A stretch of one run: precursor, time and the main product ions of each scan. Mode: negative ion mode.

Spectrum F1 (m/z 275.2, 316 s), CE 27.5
strong (>30%): 231.2
medium (5-30%): 177.1 257.3

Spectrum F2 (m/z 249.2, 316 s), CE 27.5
strong (>30%): 205.1
weak (<5%): 151.1 231.2

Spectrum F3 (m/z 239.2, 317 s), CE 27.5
strong (>30%): 239.2
medium (5-30%): 221.2
weak (<5%): 222.2

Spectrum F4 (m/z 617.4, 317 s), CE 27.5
strong (>30%): 241.1 301.2 315.0 437.1
medium (5-30%): 223.0 257.2 258.2 302.2 316.0 438.2

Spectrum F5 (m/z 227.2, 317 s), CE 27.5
strong (>30%): 227.2
weak (<5%): 209.2 210.1

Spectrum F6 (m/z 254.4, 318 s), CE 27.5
strong (>30%): 234.2 254.3
medium (5-30%): 197.2 211.3 235.5 238.1
weak (<5%): 111.1

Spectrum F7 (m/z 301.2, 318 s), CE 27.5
strong (>30%): 257.2
medium (5-30%): 203.2

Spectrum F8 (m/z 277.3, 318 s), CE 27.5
strong (>30%): 233.2
medium (5-30%): 179.2 259.2 260.3
weak (<5%): 234.3 257.1

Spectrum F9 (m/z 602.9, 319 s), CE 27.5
strong (>30%): 257.3 277.3 301.2
medium (5-30%): 278.2 302.2
weak (<5%): 225.0 258.4 589.7

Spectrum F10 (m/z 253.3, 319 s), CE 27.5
strong (>30%): 253.3
medium (5-30%): 235.3
weak (<5%): 83.1 236.2

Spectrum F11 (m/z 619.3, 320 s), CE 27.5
strong (>30%): 241.0 303.2 315.0 439.2
medium (5-30%): 259.2 304.2 440.3

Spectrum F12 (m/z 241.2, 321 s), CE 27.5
strong (>30%): 241.2
medium (5-30%): 223.2
weak (<5%): 224.3

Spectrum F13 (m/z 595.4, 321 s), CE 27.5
strong (>30%): 241.1 279.2 315.2 415.2
medium (5-30%): 222.9 280.3 416.2

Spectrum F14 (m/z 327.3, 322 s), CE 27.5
strong (>30%): 283.2
medium (5-30%): 191.2

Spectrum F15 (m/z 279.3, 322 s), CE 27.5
strong (>30%): 261.1
medium (5-30%): 262.3
weak (<5%): 259.3

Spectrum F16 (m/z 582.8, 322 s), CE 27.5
strong (>30%): 279.2
medium (5-30%): 267.2 280.3

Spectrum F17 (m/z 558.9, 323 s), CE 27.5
strong (>30%): 427.5
medium (5-30%): 305.4 330.3 355.3 428.5 511.6 513.2 514.5 543.8
weak (<5%): 500.0

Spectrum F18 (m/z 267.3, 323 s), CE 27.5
strong (>30%): 249.2 267.2
medium (5-30%): 250.2
weak (<5%): 83.0

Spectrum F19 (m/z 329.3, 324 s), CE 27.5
strong (>30%): 285.3
medium (5-30%): 231.2 311.3

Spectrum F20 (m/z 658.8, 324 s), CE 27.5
strong (>30%): 627.6
medium (5-30%): 280.2 362.5 380.4 403.7 489.5 628.8 640.8 641.7
weak (<5%): 305.2 404.8 414.0

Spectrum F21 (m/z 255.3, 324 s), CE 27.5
strong (>30%): 255.2
medium (5-30%): 237.3
weak (<5%): 238.2

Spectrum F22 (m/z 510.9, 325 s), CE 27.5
strong (>30%): 281.3 496.4
medium (5-30%): 154.9 171.0 208.3 227.0 228.0 263.2 282.7 342.4 344.4 394.4 420.3 467.1 473.4 480.2 481.9 497.5
weak (<5%): 200.8 255.2

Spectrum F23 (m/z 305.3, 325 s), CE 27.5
strong (>30%): 261.3 287.2
medium (5-30%): 262.2 285.3 288.2 303.4
weak (<5%): 207.2 219.2

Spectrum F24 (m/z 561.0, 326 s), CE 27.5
strong (>30%): 255.2 281.4 427.5 428.4
medium (5-30%): 278.0 279.2 280.3 282.3 297.2 429.3
weak (<5%): 256.0 516.5 542.3

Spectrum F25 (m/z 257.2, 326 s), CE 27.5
strong (>30%): 238.3 257.2
medium (5-30%): 239.1
weak (<5%): 228.1

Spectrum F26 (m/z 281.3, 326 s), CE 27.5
strong (>30%): 263.2 281.2
medium (5-30%): 245.3 264.2

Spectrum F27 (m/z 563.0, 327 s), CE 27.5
strong (>30%): 197.0 325.4 429.5 473.3 519.6 532.3 561.3 563.4
medium (5-30%): 212.8 256.1 281.0 293.1 309.1 312.1 323.5 346.3 365.5 366.6 403.3 423.3 428.4 430.3 444.0 457.1 477.6 478.6 494.2 507.4 508.1 528.2 530.5 536.3 546.2 547.5
weak (<5%): 487.4 545.4

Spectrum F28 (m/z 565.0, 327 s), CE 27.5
strong (>30%): 281.4 282.3

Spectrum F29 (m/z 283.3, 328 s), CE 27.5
strong (>30%): 264.3
medium (5-30%): 265.5 283.3

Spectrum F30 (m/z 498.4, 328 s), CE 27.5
strong (>30%): 257.2 301.2
medium (5-30%): 302.3
weak (<5%): 258.2

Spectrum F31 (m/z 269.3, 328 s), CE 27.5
strong (>30%): 269.2
medium (5-30%): 251.2

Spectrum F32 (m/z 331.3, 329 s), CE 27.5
strong (>30%): 287.3 313.3
medium (5-30%): 233.2 288.4 314.4

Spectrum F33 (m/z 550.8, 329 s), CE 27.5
strong (>30%): 281.3 478.3
medium (5-30%): 267.8 282.3 295.5 311.4 337.5 354.5 380.3 415.3 417.2 418.3 457.6 462.4 479.4 491.5 494.7 495.7 505.2 506.3 514.2 519.6 521.4 523.3 532.0 533.3 534.9 535.5 549.1
weak (<5%): 284.2 325.4 474.5 518.6

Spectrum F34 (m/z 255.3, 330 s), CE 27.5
strong (>30%): 255.2
medium (5-30%): 237.2
weak (<5%): 121.0 142.1 163.1 199.1 210.2 211.1 225.1 226.0

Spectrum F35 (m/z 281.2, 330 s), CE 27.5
strong (>30%): 263.3 281.3
medium (5-30%): 235.6 262.3 264.2

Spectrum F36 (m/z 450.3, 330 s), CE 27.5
strong (>30%): 253.2
medium (5-30%): 254.2

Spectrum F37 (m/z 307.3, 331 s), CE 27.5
strong (>30%): 289.2
medium (5-30%): 290.4
weak (<5%): 271.2

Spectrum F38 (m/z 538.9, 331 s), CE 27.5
strong (>30%): 336.3 405.4 406.4 506.3 520.9
medium (5-30%): 200.0 208.4 255.2 275.3 280.5 283.3 294.2 299.2 300.0 300.9 311.3 337.4 352.4 353.3 408.1 418.5 449.4 450.5 475.4 477.1 478.2 490.6 491.9 495.3 505.4 507.7 508.8 521.6 522.6 537.4
weak (<5%): 500.1

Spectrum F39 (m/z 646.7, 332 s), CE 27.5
strong (>30%): 364.4 365.4 390.4 614.6 616.7 617.7
medium (5-30%): 237.2 263.2 347.3 366.4 391.4 392.5 406.4 598.7 599.7 615.7 627.6 628.6
weak (<5%): 264.4 407.5 629.6

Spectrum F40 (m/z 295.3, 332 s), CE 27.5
strong (>30%): 277.3
medium (5-30%): 233.0 278.2 295.3

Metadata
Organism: Rattus norvegicus
Mass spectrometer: Thermo Q Exactive Orbitrap
Material: brain tissue
Method: negative mode, reversed phase C18-PFP
Run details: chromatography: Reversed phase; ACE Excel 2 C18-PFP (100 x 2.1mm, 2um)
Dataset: Cocaine administration and withdrawal
